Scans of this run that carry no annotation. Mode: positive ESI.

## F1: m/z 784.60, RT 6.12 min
<peaks>
86.10; 5%
108.77; 7%
162.93; 10%
164.99; 4%
184.04; 5%
184.07; 100%
185.07; 7%
201.11; 5%
265.28; 5%
282.11; 4%
293.21; 5%
298.45; 5%
308.19; 7%
327.91; 5%
443.82; 6%
490.37; 5%
504.24; 4%
522.55; 6%
634.36; 6%
655.45; 4%
682.18; 6%
721.41; 5%
734.26; 5%
742.95; 5%
781.45; 7%
782.60; 7%
784.36; 7%
784.58; 29%
</peaks>

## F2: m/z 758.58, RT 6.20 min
<peaks>
86.10; 6%
138.06; 5%
143.96; 8%
182.93; 5%
184.08; 100%
186.08; 11%
236.24; 5%
261.01; 6%
316.09; 5%
336.91; 5%
366.14; 5%
449.69; 7%
453.02; 5%
495.15; 5%
534.25; 7%
540.54; 6%
560.76; 6%
576.50; 6%
611.24; 5%
619.28; 7%
634.91; 8%
652.75; 6%
676.02; 5%
679.30; 5%
698.50; 5%
735.04; 6%
758.51; 6%
758.57; 28%
</peaks>

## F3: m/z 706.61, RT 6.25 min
<peaks>
125.00; 6%
184.04; 3%
184.08; 100%
185.08; 7%
703.58; 7%
704.57; 3%
706.54; 3%
706.59; 13%
</peaks>

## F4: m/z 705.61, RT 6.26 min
<peaks>
125.00; 5%
184.08; 100%
185.08; 10%
563.50; 3%
644.01; 4%
703.57; 6%
705.59; 42%
</peaks>

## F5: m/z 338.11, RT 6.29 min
<peaks>
82.95; 45%
101.86; 69%
144.94; 38%
176.52; 48%
214.84; 52%
225.91; 74%
228.98; 40%
278.69; 62%
278.99; 59%
313.21; 83%
322.99; 71%
329.68; 50%
338.10; 100%
</peaks>

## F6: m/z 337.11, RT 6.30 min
<peaks>
95.09; 6%
178.90; 6%
209.10; 6%
267.26; 9%
270.41; 11%
279.23; 8%
293.09; 7%
334.08; 6%
337.06; 7%
337.10; 100%
337.23; 11%
</peaks>

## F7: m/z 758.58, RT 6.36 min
<peaks>
125.00; 5%
135.11; 5%
136.08; 5%
139.55; 7%
184.08; 100%
184.12; 7%
185.08; 17%
211.04; 5%
212.11; 6%
235.14; 7%
314.48; 6%
353.72; 6%
380.26; 5%
401.25; 5%
424.24; 6%
505.32; 6%
563.53; 5%
567.17; 7%
606.42; 5%
622.38; 5%
632.95; 6%
648.62; 5%
674.92; 7%
676.30; 6%
689.43; 5%
717.81; 6%
744.25; 7%
758.57; 57%
</peaks>

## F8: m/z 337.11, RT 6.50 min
<peaks>
134.11; 10%
178.99; 6%
210.19; 7%
227.08; 7%
235.05; 6%
291.05; 5%
295.20; 6%
306.15; 13%
313.02; 6%
335.35; 7%
337.10; 100%
337.23; 18%
337.26; 6%
</peaks>

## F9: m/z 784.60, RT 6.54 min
<peaks>
94.43; 5%
184.08; 100%
185.08; 6%
221.54; 5%
252.27; 6%
264.27; 5%
299.86; 3%
323.45; 4%
439.22; 4%
514.33; 5%
567.04; 3%
604.61; 4%
605.60; 4%
711.39; 3%
723.55; 4%
727.56; 5%
736.48; 4%
780.55; 4%
784.58; 30%
</peaks>

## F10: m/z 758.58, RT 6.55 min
<peaks>
146.99; 3%
184.08; 100%
185.07; 5%
283.03; 4%
337.12; 4%
470.97; 4%
498.36; 3%
732.58; 3%
758.57; 29%
</peaks>

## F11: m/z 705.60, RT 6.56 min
<peaks>
125.01; 4%
184.08; 100%
185.08; 5%
703.57; 6%
705.59; 30%
</peaks>

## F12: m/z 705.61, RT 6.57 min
<peaks>
125.01; 4%
184.08; 100%
185.08; 6%
563.51; 5%
703.58; 7%
705.59; 39%
</peaks>

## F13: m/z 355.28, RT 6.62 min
<peaks>
95.02; 7%
104.11; 8%
113.06; 7%
115.06; 6%
122.11; 9%
141.09; 7%
155.41; 7%
177.12; 6%
184.07; 66%
185.08; 10%
186.08; 8%
235.18; 7%
239.23; 13%
245.01; 6%
256.25; 5%
282.90; 6%
285.30; 6%
298.47; 6%
300.95; 6%
326.51; 6%
331.31; 7%
333.15; 8%
336.13; 6%
339.21; 6%
353.03; 6%
354.95; 6%
355.21; 6%
355.28; 100%
</peaks>

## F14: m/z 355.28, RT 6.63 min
<peaks>
81.08; 6%
83.09; 4%
85.14; 4%
90.98; 4%
95.02; 5%
95.09; 7%
99.12; 5%
113.06; 5%
115.08; 6%
125.14; 5%
135.01; 4%
138.14; 5%
184.08; 38%
225.18; 4%
228.12; 5%
239.24; 8%
260.05; 4%
263.03; 4%
266.28; 4%
275.91; 5%
293.26; 3%
299.00; 6%
311.91; 4%
319.24; 3%
331.30; 5%
332.31; 4%
353.27; 4%
355.29; 100%
</peaks>

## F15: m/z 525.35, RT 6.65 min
<peaks>
88.04; 12%
106.05; 16%
125.04; 8%
155.01; 12%
173.03; 12%
173.16; 8%
184.08; 10%
212.05; 12%
272.46; 9%
272.91; 10%
339.29; 12%
340.50; 14%
341.30; 100%
342.31; 10%
354.31; 15%
355.31; 8%
363.74; 10%
398.77; 13%
421.28; 21%
422.27; 11%
457.30; 14%
467.22; 8%
508.25; 11%
509.84; 14%
523.41; 8%
525.14; 8%
525.30; 11%
525.35; 60%
</peaks>

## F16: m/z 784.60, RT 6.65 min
<peaks>
86.10; 4%
159.02; 5%
184.08; 100%
185.08; 8%
264.27; 4%
524.50; 3%
545.10; 3%
588.33; 3%
604.60; 5%
660.96; 4%
781.54; 4%
784.58; 32%
</peaks>

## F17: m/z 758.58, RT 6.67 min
<peaks>
125.01; 4%
138.06; 4%
173.01; 3%
184.08; 100%
185.08; 12%
249.98; 4%
305.17; 4%
366.15; 4%
411.53; 3%
496.34; 4%
756.56; 4%
758.57; 31%
</peaks>

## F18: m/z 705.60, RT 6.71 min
<peaks>
125.00; 4%
184.08; 100%
185.08; 7%
703.57; 6%
705.59; 35%
</peaks>

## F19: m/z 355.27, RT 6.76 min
<peaks>
80.95; 7%
83.09; 6%
85.11; 13%
95.02; 6%
95.09; 6%
131.05; 6%
151.15; 8%
154.95; 8%
184.07; 81%
186.08; 6%
190.97; 6%
199.10; 7%
220.94; 8%
234.02; 7%
239.24; 9%
240.25; 7%
243.95; 6%
245.24; 12%
273.03; 6%
287.10; 7%
295.28; 7%
315.15; 7%
319.30; 10%
326.92; 7%
331.30; 20%
333.95; 6%
334.35; 6%
355.28; 100%
</peaks>

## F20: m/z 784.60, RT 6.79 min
<peaks>
86.10; 3%
104.11; 3%
125.00; 4%
140.07; 4%
184.08; 100%
185.08; 7%
252.27; 3%
264.27; 10%
577.54; 4%
722.47; 4%
780.52; 3%
781.54; 4%
782.04; 3%
784.59; 32%
</peaks>

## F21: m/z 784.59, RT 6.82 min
<peaks>
146.99; 5%
184.08; 100%
264.27; 9%
604.61; 6%
784.58; 37%
</peaks>

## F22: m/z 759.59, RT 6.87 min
<peaks>
86.10; 4%
125.00; 7%
184.08; 100%
185.08; 6%
759.57; 16%
</peaks>

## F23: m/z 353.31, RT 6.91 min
<peaks>
77.00; 10%
94.74; 8%
95.86; 10%
97.11; 16%
99.20; 7%
109.11; 22%
121.03; 9%
145.11; 9%
146.11; 9%
147.09; 6%
151.15; 6%
165.09; 8%
184.08; 100%
206.98; 6%
230.14; 7%
233.02; 15%
239.24; 9%
264.26; 12%
264.30; 10%
266.28; 8%
313.28; 7%
325.73; 9%
329.88; 7%
331.24; 13%
331.31; 28%
336.82; 8%
344.29; 41%
349.33; 8%
</peaks>

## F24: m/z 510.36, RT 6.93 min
<peaks>
95.09; 18%
107.09; 10%
109.10; 10%
115.97; 9%
119.09; 9%
142.03; 100%
143.04; 17%
147.12; 11%
148.12; 9%
151.15; 15%
161.14; 13%
189.17; 9%
193.20; 10%
195.01; 12%
204.25; 12%
265.26; 13%
306.90; 9%
313.28; 10%
325.27; 9%
340.24; 9%
341.27; 9%
369.35; 67%
370.36; 30%
372.27; 19%
422.04; 13%
450.98; 12%
507.05; 11%
510.35; 10%
</peaks>

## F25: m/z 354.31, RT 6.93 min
<peaks>
81.08; 6%
89.04; 6%
90.98; 10%
95.09; 30%
113.14; 12%
117.08; 20%
145.74; 9%
147.09; 13%
155.18; 8%
159.10; 10%
184.08; 100%
201.16; 5%
225.18; 11%
234.19; 8%
239.21; 5%
239.24; 6%
255.04; 6%
295.36; 8%
319.21; 12%
331.30; 17%
333.00; 9%
339.35; 7%
340.22; 10%
341.23; 6%
344.80; 6%
354.26; 8%
354.32; 11%
</peaks>

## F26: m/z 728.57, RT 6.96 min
<peaks>
86.09; 21%
121.11; 20%
146.99; 54%
184.07; 84%
185.99; 20%
224.18; 22%
230.12; 20%
304.10; 27%
339.29; 20%
365.28; 22%
373.79; 32%
419.17; 28%
522.53; 26%
542.49; 20%
544.50; 99%
545.51; 32%
566.51; 20%
652.65; 24%
656.20; 26%
668.49; 100%
669.49; 40%
670.50; 25%
681.46; 35%
725.56; 49%
726.50; 22%
726.61; 32%
728.50; 24%
728.58; 100%
</peaks>

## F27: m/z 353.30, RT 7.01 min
<peaks>
75.03; 6%
80.96; 7%
81.07; 12%
85.05; 8%
85.11; 8%
86.10; 8%
114.10; 6%
114.61; 7%
125.01; 6%
131.09; 8%
166.07; 9%
184.08; 100%
185.08; 6%
234.19; 8%
246.90; 6%
246.99; 6%
247.23; 6%
264.28; 10%
266.28; 6%
303.27; 13%
313.31; 7%
330.66; 10%
331.30; 12%
334.86; 7%
337.00; 7%
338.34; 41%
351.12; 8%
351.27; 7%
</peaks>

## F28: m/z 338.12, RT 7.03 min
<peaks>
135.12; 20%
140.07; 33%
184.08; 33%
193.20; 25%
265.27; 23%
284.38; 21%
321.13; 25%
331.18; 36%
338.10; 100%
338.17; 21%
338.35; 66%
</peaks>

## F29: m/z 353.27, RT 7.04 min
<peaks>
83.09; 8%
84.09; 11%
85.11; 10%
86.10; 7%
95.09; 21%
109.11; 11%
123.12; 9%
125.01; 9%
125.10; 8%
137.13; 11%
184.07; 85%
185.04; 7%
185.08; 16%
220.94; 7%
225.18; 18%
239.24; 24%
264.26; 14%
282.00; 8%
313.29; 26%
314.20; 7%
314.22; 10%
331.30; 46%
332.31; 19%
337.20; 9%
338.34; 14%
343.23; 13%
353.16; 9%
353.26; 100%
</peaks>

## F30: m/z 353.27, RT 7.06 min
<peaks>
75.06; 9%
81.07; 12%
83.09; 11%
85.10; 7%
95.09; 7%
97.10; 8%
125.01; 7%
133.06; 7%
140.14; 8%
142.01; 8%
143.10; 8%
165.02; 8%
173.13; 9%
184.08; 100%
223.19; 11%
225.18; 13%
234.19; 23%
239.25; 8%
240.24; 8%
241.25; 8%
264.27; 16%
269.66; 7%
281.17; 8%
331.31; 15%
337.14; 7%
343.29; 11%
344.29; 16%
353.26; 19%
</peaks>

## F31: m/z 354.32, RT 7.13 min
<peaks>
77.01; 15%
83.09; 13%
95.02; 11%
95.09; 20%
98.11; 7%
100.13; 9%
113.14; 9%
125.00; 10%
147.09; 10%
184.04; 10%
184.08; 100%
185.08; 8%
196.87; 7%
206.67; 7%
216.20; 10%
234.19; 13%
234.69; 10%
234.97; 7%
240.96; 10%
269.11; 8%
313.29; 8%
319.30; 11%
324.91; 11%
331.30; 27%
332.31; 12%
343.80; 11%
354.32; 13%
354.34; 32%
</peaks>

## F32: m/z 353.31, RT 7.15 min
<peaks>
80.95; 8%
81.08; 11%
82.08; 11%
82.95; 8%
85.03; 9%
117.08; 6%
125.00; 6%
125.15; 13%
184.08; 100%
185.08; 8%
193.20; 5%
249.27; 8%
253.22; 7%
264.27; 10%
265.28; 14%
309.31; 9%
313.28; 11%
322.19; 8%
331.27; 9%
331.30; 15%
338.34; 9%
339.22; 9%
343.28; 5%
344.29; 15%
351.06; 13%
353.25; 5%
</peaks>

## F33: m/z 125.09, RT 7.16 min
<peaks>
84.07; 9%
108.07; 7%
108.08; 12%
116.98; 9%
120.99; 10%
125.09; 100%
</peaks>

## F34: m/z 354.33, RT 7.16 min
<peaks>
85.11; 5%
114.06; 5%
143.07; 6%
153.17; 4%
154.19; 8%
161.09; 4%
184.01; 6%
184.08; 100%
185.07; 5%
186.08; 4%
217.09; 6%
225.68; 7%
234.19; 5%
239.24; 6%
251.27; 3%
264.27; 4%
265.28; 4%
269.15; 4%
273.14; 6%
294.20; 5%
309.31; 4%
331.30; 9%
332.31; 12%
333.29; 4%
335.21; 5%
349.32; 4%
354.30; 5%
354.33; 7%
</peaks>

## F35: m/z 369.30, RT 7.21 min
<peaks>
81.08; 15%
86.10; 5%
151.98; 7%
154.05; 6%
154.94; 5%
216.97; 5%
222.98; 6%
233.15; 5%
269.55; 9%
283.16; 5%
293.94; 5%
303.24; 6%
307.25; 5%
309.20; 5%
328.49; 5%
330.53; 9%
357.51; 6%
369.19; 5%
369.25; 7%
369.30; 100%
369.35; 15%
</peaks>

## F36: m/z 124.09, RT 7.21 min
<peaks>
95.09; 5%
116.97; 5%
124.09; 100%
</peaks>

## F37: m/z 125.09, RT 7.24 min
<peaks>
84.96; 68%
109.03; 17%
121.00; 15%
125.08; 100%
</peaks>

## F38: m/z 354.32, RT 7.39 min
<peaks>
75.03; 5%
83.09; 6%
84.09; 4%
85.03; 4%
85.11; 5%
86.10; 9%
95.03; 7%
95.09; 4%
125.00; 14%
129.07; 5%
148.09; 5%
165.16; 6%
175.16; 6%
184.08; 100%
186.08; 7%
230.09; 8%
233.16; 4%
237.11; 5%
264.26; 7%
265.27; 6%
283.26; 6%
287.83; 4%
288.93; 10%
313.29; 8%
314.30; 4%
331.31; 19%
345.29; 5%
354.30; 5%
</peaks>

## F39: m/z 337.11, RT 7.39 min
<peaks>
206.08; 13%
233.02; 7%
242.87; 6%
314.87; 6%
326.23; 9%
335.26; 7%
336.99; 10%
337.11; 100%
</peaks>

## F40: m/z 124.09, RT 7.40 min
<peaks>
83.06; 3%
123.99; 5%
124.04; 8%
124.09; 100%
</peaks>

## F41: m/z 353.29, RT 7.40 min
<peaks>
83.09; 6%
86.10; 14%
95.09; 7%
97.10; 6%
107.09; 8%
109.11; 5%
121.07; 6%
125.00; 15%
125.14; 7%
131.09; 7%
184.08; 100%
185.08; 16%
186.60; 7%
211.25; 9%
222.09; 5%
234.19; 6%
235.02; 5%
239.24; 17%
240.24; 9%
245.10; 5%
264.28; 12%
265.25; 6%
294.22; 5%
314.30; 5%
331.30; 15%
333.25; 6%
343.29; 6%
344.80; 15%
</peaks>

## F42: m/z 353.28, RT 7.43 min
<peaks>
77.01; 9%
85.11; 13%
95.09; 7%
124.99; 5%
125.00; 5%
131.09; 8%
137.13; 6%
149.08; 7%
182.91; 6%
184.04; 6%
184.08; 100%
211.11; 5%
239.22; 5%
254.29; 5%
264.26; 13%
265.84; 12%
295.29; 5%
313.30; 17%
323.21; 5%
327.28; 6%
331.30; 24%
332.30; 5%
349.31; 5%
351.20; 5%
353.20; 8%
353.29; 5%
</peaks>

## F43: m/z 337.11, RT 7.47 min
<peaks>
85.11; 6%
142.07; 4%
147.09; 4%
154.08; 5%
167.08; 4%
173.14; 6%
190.47; 4%
254.17; 5%
255.14; 5%
271.10; 4%
295.12; 4%
303.30; 5%
308.92; 7%
313.20; 5%
318.87; 5%
331.20; 5%
333.25; 4%
335.05; 5%
335.23; 5%
337.05; 5%
337.10; 100%
337.21; 11%
</peaks>

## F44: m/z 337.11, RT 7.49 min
<peaks>
80.95; 6%
137.14; 5%
228.09; 6%
261.27; 7%
264.27; 4%
319.22; 6%
321.32; 10%
322.16; 6%
331.23; 9%
335.37; 4%
336.99; 6%
337.11; 100%
337.19; 5%
</peaks>

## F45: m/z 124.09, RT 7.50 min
<peaks>
83.06; 5%
84.05; 4%
116.97; 6%
124.09; 100%
</peaks>

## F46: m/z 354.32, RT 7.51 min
<peaks>
77.01; 8%
85.11; 8%
95.09; 13%
101.05; 5%
105.12; 4%
117.08; 7%
125.00; 9%
149.11; 7%
161.96; 5%
184.08; 100%
185.08; 10%
198.20; 7%
221.23; 5%
234.18; 6%
264.28; 7%
266.28; 6%
270.15; 5%
285.30; 5%
313.29; 11%
326.29; 10%
329.87; 6%
331.26; 7%
331.30; 15%
332.31; 6%
344.30; 6%
344.80; 5%
349.24; 10%
354.31; 17%
</peaks>

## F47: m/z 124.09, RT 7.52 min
<peaks>
106.03; 6%
124.09; 100%
</peaks>

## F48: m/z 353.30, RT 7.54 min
<peaks>
77.01; 8%
81.08; 6%
82.80; 7%
85.11; 8%
87.03; 8%
95.02; 7%
95.08; 6%
99.12; 6%
117.07; 7%
125.00; 8%
127.15; 9%
129.07; 6%
145.11; 6%
184.05; 6%
184.08; 100%
215.03; 8%
238.19; 6%
239.24; 7%
264.25; 8%
264.27; 8%
295.16; 6%
296.19; 6%
323.33; 10%
331.31; 12%
331.92; 12%
344.79; 9%
353.24; 8%
353.28; 7%
</peaks>

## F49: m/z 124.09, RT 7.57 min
<peaks>
83.06; 2%
124.09; 100%
</peaks>

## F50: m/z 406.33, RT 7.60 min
<peaks>
121.10; 6%
135.08; 9%
155.88; 15%
172.95; 8%
184.07; 13%
223.22; 7%
225.07; 7%
260.09; 7%
345.23; 6%
360.27; 6%
360.33; 28%
377.24; 6%
384.72; 11%
399.36; 9%
402.22; 7%
406.33; 100%
406.46; 9%
</peaks>

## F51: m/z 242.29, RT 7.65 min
<peaks>
104.08; 8%
127.15; 6%
175.13; 6%
184.89; 7%
185.89; 6%
242.11; 6%
242.29; 100%
</peaks>

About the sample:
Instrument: impact
Run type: blank
Method: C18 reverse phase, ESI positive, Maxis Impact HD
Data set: Malawi Legume Study
Accession: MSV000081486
